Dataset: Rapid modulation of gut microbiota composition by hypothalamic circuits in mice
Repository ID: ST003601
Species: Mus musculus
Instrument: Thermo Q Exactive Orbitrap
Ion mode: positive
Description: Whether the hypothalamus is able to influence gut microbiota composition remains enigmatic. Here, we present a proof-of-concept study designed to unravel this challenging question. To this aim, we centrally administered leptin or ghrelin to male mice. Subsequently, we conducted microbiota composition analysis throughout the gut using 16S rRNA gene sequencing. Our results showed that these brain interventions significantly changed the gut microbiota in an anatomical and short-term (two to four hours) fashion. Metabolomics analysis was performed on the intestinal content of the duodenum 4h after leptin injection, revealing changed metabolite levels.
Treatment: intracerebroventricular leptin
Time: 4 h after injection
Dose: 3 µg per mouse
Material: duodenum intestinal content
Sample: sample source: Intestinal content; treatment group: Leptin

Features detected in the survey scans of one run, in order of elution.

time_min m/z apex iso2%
9.32 371.2282 2.8e5 -
9.32 132.1084 2.4e5 -
9.32 430.2651 2.3e5 -
9.32 442.2656 2.2e5 -
9.32 352.1860 2.2e5 -
9.32 120.0678 1.3e5 -
9.32 132.0768 1.3e5 -
9.32 579.3503 1.2e5 -
9.32 470.2966 1.2e5 -
9.32 117.1024 1.0e5 -
9.32 213.9828 1.0e5 -
9.32 120.1102 9.9e4 -
9.32 106.0522 9.5e4 -
9.32 444.2813 8.3e4 -
9.32 137.0646 8.2e4 -
9.32 96.0574 7.0e4 -
9.32 95.0635 6.9e4 -
9.32 232.1177 6.7e4 -
9.37 146.1174 1.5e6 -
9.37 281.1491 6.2e5 -
9.37 357.2128 6.0e5 -
9.37 403.1973 5.2e5 -
9.37 318.1475 3.3e5 -
9.37 243.1335 2.7e5 -
9.37 401.2389 2.4e5 -
9.37 130.1087 2.4e5 -
9.37 124.0587 1.7e5 -
9.37 717.3314 1.7e5 -
9.37 419.2501 1.3e5 -
9.37 211.0745 1.1e5 -
9.37 247.1108 1.1e5 -
9.37 69.0448 1.0e5 -
9.37 172.9562 9.7e4 -
9.37 123.0854 8.8e4 -
9.37 70.0651 8.7e4 -
9.37 117.0739 5.9e4 -
9.37 377.3237 5.4e4 -
9.37 132.0656 5.1e4 -
9.43 167.0484 1.3e6 -
9.43 74.0964 1.2e6 -
9.43 215.1388 1.1e6 -
9.43 165.0770 1.0e6 -
9.43 144.0654 8.8e5 -
9.43 182.9850 8.7e5 -
9.43 477.2816 8.6e5 -
9.43 304.1862 7.5e5 -
9.43 72.0808 5.5e5 -
9.43 217.1545 5.0e5 -
9.43 330.2018 4.7e5 -
9.43 129.1022 4.3e5 -
9.43 414.1799 3.5e5 -
9.43 407.2284 2.1e5 -
9.43 195.1227 1.7e5 -
9.43 173.0920 1.5e5 -
9.43 125.0708 1.3e5 -
9.43 521.5115 1.1e5 -
9.43 184.9854 1.1e5 -
9.43 300.2013 1.0e5 -
9.43 224.0115 1.0e5 -
9.43 260.1237 9.8e4 -
9.43 84.0443 8.3e4 -
9.43 178.1225 7.4e4 -
9.43 501.3028 7.3e4 -
9.43 98.0600 6.6e4 -
9.43 153.1021 6.3e4 -
9.43 421.2103 6.3e4 -
9.43 181.9882 5.6e4 -
9.43 222.1486 4.6e4 -
9.43 142.0861 4.2e4 -
9.48 74.0600 1.2e6 -
9.48 144.9821 1.2e6 -
9.48 82.0481 9.9e5 -
9.48 105.1104 9.5e5 -
9.48 377.1848 7.3e5 -
9.48 79.0291 7.2e5 -
9.48 434.2064 5.0e5 -
9.48 446.2603 3.9e5 -
9.48 111.0553 3.7e5 -
9.48 128.0817 3.5e5 -
9.48 87.0440 2.6e5 -
9.48 461.2601 2.1e5 -
9.48 67.0292 1.1e5 -
9.48 156.1382 9.3e4 -
9.48 92.0368 7.1e4 -
9.48 81.0251 7.0e4 -
9.48 97.0760 6.5e4 -
9.48 100.0392 5.8e4 -
9.48 152.1069 4.2e4 -
9.53 423.2598 1.0e6 -
9.53 456.2812 7.6e5 -
9.53 176.1644 7.5e5 -
9.53 397.2441 6.7e5 -
9.53 614.3508 4.3e5 -
9.53 332.1810 4.2e5 -
9.53 88.0392 3.7e5 -
9.53 373.2437 2.8e5 -
9.53 417.2338 2.2e5 -
9.53 346.1969 1.9e5 -
9.53 234.1527 1.7e5 -
9.53 143.0815 1.7e5 -
9.53 82.0417 1.7e5 -
9.53 181.0971 1.5e5 -
9.53 391.1978 1.5e5 -
9.53 197.0007 1.2e5 -
9.53 212.1489 6.4e4 -
9.53 86.0712 5.1e4 -
9.59 295.1285 8.3e5 -
9.59 118.0930 7.7e5 -
9.59 462.2340 3.6e5 -
9.59 115.0867 2.8e5 -
9.59 145.1336 2.5e5 -
9.59 380.2286 2.4e5 -
9.59 96.0808 2.2e5 -
9.59 338.1705 1.9e5 -
9.59 543.3127 1.6e5 -
9.59 460.2760 1.6e5 -
9.59 378.1655 1.4e5 -
9.59 613.3544 1.4e5 -
9.59 447.2233 1.4e5 -
9.59 101.0790 1.4e5 -
9.59 382.1969 1.1e5 -
9.59 174.1276 7.7e4 -
9.64 387.2232 1.1e6 -
9.64 136.0426 7.2e5 -
9.64 159.1127 6.2e5 -
9.64 247.1285 4.9e5 -
9.64 123.1027 4.9e5 -
9.64 644.3603 4.3e5 -
9.64 416.2498 3.3e5 -
9.64 318.1655 2.7e5 -
9.64 201.1231 2.5e5 -
9.64 292.1320 2.3e5 -
9.64 587.3381 1.6e5 -
9.64 494.2601 1.6e5 -
9.64 344.2273 1.1e5 -
9.64 93.0448 8.8e4 -
9.64 605.3283 8.2e4 -
9.64 96.0443 7.8e4 -
9.64 380.1808 7.5e4 -
9.64 474.1978 6.3e4 -
9.64 300.2891 5.2e4 -
9.69 171.1491 2.4e5 -
9.69 353.3240 1.9e5 -
9.69 141.1023 1.9e5 -
9.69 130.1226 1.2e5 -
9.69 180.1018 1.1e5 -
9.69 151.0964 8.9e4 -
9.69 502.4975 7.7e4 -
9.69 152.0817 6.9e4 -
9.69 184.0733 6.5e4 -
9.75 279.1335 1.6e6 -
9.75 272.1600 8.7e5 -
9.75 359.2284 7.9e5 -
9.75 336.1582 7.5e5 -
9.75 472.2761 7.4e5 -
9.75 361.2076 4.8e5 -
9.75 376.1861 4.5e5 -
9.75 613.2817 3.7e5 -
9.75 139.0501 3.1e5 -
9.75 129.0658 2.9e5 -
9.75 488.2496 2.5e5 -
9.75 187.1076 2.3e5 -
9.75 130.0498 2.0e5 -
9.75 173.1284 1.8e5 -
9.75 490.2869 1.7e5 -
9.75 81.0471 1.7e5 -
9.75 126.0549 1.6e5 -
9.75 166.0804 1.6e5 -
9.75 136.0869 1.5e5 -
9.75 492.2451 1.4e5 -
9.75 415.2659 1.1e5 -
9.75 217.1180 1.1e5 -
9.75 106.0525 9.7e4 -
9.75 357.3551 8.6e4 -
9.75 100.1120 7.0e4 -
9.75 70.0650 7.0e4 -
9.80 280.1289 1.7e6 -
9.80 294.1443 9.4e5 -
9.80 77.0790 8.9e5 -
9.80 148.0603 8.0e5 -
9.80 343.1971 7.7e5 -
9.80 261.1441 6.9e5 -
9.80 116.0818 6.6e5 -
9.80 331.1970 4.6e5 -
9.80 83.0405 2.4e5 -
9.80 334.1964 2.3e5 -
9.80 409.2440 2.2e5 -
9.80 142.1226 2.2e5 -
9.80 81.0423 1.5e5 -
9.80 458.2602 1.5e5 -
9.80 332.1701 1.4e5 -
9.80 371.2644 1.3e5 -
9.80 402.2336 1.1e5 -
9.80 441.2162 8.7e4 -
9.80 121.0396 8.2e4 -
9.86 290.1706 9.7e5 -
9.86 146.9803 5.1e5 -
9.86 587.3029 4.2e5 -
9.86 415.2119 3.8e5 -
9.86 447.2443 3.5e5 -
